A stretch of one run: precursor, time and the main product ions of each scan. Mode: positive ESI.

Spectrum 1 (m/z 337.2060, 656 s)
major, 20-100%: 281.0519
minor, 0-20%: 107.0492, 134.0986, 198.9903, 236.1389, 248.9858, 249.1137, 263.1585, 265.0155, 279.0872

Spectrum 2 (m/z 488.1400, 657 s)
major, 20-100%: 98.9209, 112.1122, 276.1374, 369.2458, 406.1230, 466.7370, 470.3521

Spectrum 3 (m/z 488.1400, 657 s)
major, 20-100%: 207.0862, 224.9978

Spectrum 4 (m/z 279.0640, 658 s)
major, 20-100%: 201.0468

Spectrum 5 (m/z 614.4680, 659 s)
major, 20-100%: 89.0597, 133.0862, 134.0857, 177.1127, 415.2557, 416.2617
minor, 0-20%: 221.1389, 424.2745, 457.2218, 514.2911

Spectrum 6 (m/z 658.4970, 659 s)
major, 20-100%: 133.0860, 371.2351, 459.2774
minor, 0-20%: 89.0607, 177.1079, 177.1212, 178.1092, 265.1656, 459.3000, 622.0911

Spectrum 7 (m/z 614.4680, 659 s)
major, 20-100%: 133.0853, 177.1104, 415.2516, 415.2689
minor, 0-20%: 176.0975, 221.1356, 221.1459, 327.2108, 350.2938, 488.6720

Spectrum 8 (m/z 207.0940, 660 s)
major, 20-100%: 84.9602, 98.9600, 124.0872, 124.9676, 148.0871
minor, 0-20%: 83.0664, 97.9521, 97.9580, 149.0310, 165.1164

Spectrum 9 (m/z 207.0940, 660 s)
major, 20-100%: 84.9606
minor, 0-20%: 83.0592, 98.9660, 124.0863, 124.0922, 124.9628, 124.9704, 148.0874, 165.1145, 166.1183

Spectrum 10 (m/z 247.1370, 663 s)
major, 20-100%: 124.0872, 148.0918
minor, 0-20%: 77.0382, 95.0917, 97.0289, 133.1016, 135.1085, 163.1478, 164.9336

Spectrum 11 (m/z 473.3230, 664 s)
major, 20-100%: 168.1088, 182.9039, 191.1152, 281.1885, 305.1380, 310.7794, 315.1542, 329.1768, 350.1612, 357.1519

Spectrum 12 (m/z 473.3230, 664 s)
major, 20-100%: 473.3299
minor, 0-20%: 228.1496, 228.1902, 228.9198, 247.0352, 315.1433, 341.1206, 374.8127, 414.7942, 427.2929

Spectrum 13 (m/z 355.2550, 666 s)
major, 20-100%: 117.0359, 126.9818, 181.1230, 181.8840, 194.9720, 212.8839, 254.8702, 255.8722, 281.1902, 355.2559

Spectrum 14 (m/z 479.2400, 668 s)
major, 20-100%: 156.0543, 157.0595, 157.0668, 317.1563, 318.1590, 318.1761, 319.1839, 367.1354
minor, 0-20%: 156.0648, 156.0719

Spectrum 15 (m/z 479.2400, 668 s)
major, 20-100%: 156.0526, 206.0326, 318.1604, 318.1763, 319.1773, 367.1407
minor, 0-20%: 157.0585, 158.0690, 307.0887, 366.1231

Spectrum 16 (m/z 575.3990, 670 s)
major, 20-100%: 107.9685, 163.1530, 268.9417, 322.2546, 334.1257, 393.2525, 412.6990, 434.1390, 564.4147, 566.4731

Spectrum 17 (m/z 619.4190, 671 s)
major, 20-100%: 252.8974, 404.8086, 416.2263, 457.9920, 460.4776, 478.1497, 482.2356, 488.1411, 522.3931, 522.5196

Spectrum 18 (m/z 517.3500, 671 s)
major, 20-100%: 249.1582, 255.2145, 301.0866, 379.0794, 517.3474
minor, 0-20%: 237.9046, 393.9641, 490.2345

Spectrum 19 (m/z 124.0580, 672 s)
major, 20-100%: 78.0419, 80.0508, 83.0509, 83.0587, 107.0525, 107.0633

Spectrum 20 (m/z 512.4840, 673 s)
major, 20-100%: 256.2612, 283.2646, 298.1861, 327.2039
minor, 0-20%: 89.0607, 195.1366, 221.0906, 283.2728, 284.2755, 409.3222

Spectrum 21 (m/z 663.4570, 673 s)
major, 20-100%: 663.4663
minor, 0-20%: 133.0540, 448.3216, 491.2405, 499.8766, 522.4156, 541.5551, 544.7484, 568.4874, 646.1199

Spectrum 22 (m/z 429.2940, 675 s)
major, 20-100%: 82.9419, 116.9812, 121.0232, 149.0286, 198.9035, 207.0689, 228.2321, 270.8983, 307.2021, 348.8278

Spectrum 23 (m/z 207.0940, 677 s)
major, 20-100%: 83.0606, 84.9566, 84.9631, 97.9576, 98.9608, 121.0288, 124.0865, 124.9706, 148.0846, 148.0960

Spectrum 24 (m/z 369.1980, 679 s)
major, 20-100%: 163.0749, 165.0556, 177.0867, 207.1109, 207.1323, 221.1151, 250.1619, 307.8726, 311.1806, 330.1056

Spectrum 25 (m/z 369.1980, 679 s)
major, 20-100%: 94.0341, 107.9709, 135.0846, 165.0255, 176.0919, 179.1095, 187.1145, 225.0928, 268.9031, 323.1955

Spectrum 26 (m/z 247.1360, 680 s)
major, 20-100%: 124.0842, 124.0908, 124.0959
minor, 0-20%: 70.0692, 83.0605, 84.9536, 125.0838, 125.0970, 148.0893, 201.0495

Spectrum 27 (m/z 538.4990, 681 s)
major, 20-100%: 256.2655, 309.2771, 309.2923
minor, 0-20%: 214.9085, 253.0505, 257.2777, 275.2842, 298.7757, 310.2935, 380.0625

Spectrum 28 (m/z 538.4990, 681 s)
major, 20-100%: 256.2607, 256.2742, 309.2719, 309.2866
minor, 0-20%: 257.2734, 275.2760, 310.2707, 366.4271, 446.1046, 497.5644

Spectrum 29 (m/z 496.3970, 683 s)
major, 20-100%: 89.0607, 133.0857, 177.1153, 239.1533, 283.1715
minor, 0-20%: 131.0699, 190.8784, 268.3021, 294.9367, 353.9990

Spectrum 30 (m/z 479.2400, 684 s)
major, 20-100%: 156.0546, 205.0295, 317.1573, 318.1637, 367.1416
minor, 0-20%: 133.0872, 157.0584, 158.0648, 259.1586, 319.1704

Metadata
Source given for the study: cover crops
Preparation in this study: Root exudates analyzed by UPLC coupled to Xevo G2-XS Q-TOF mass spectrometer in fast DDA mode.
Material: root exudate
Project: CoverCrop RootExudates LCMS/MS DDA
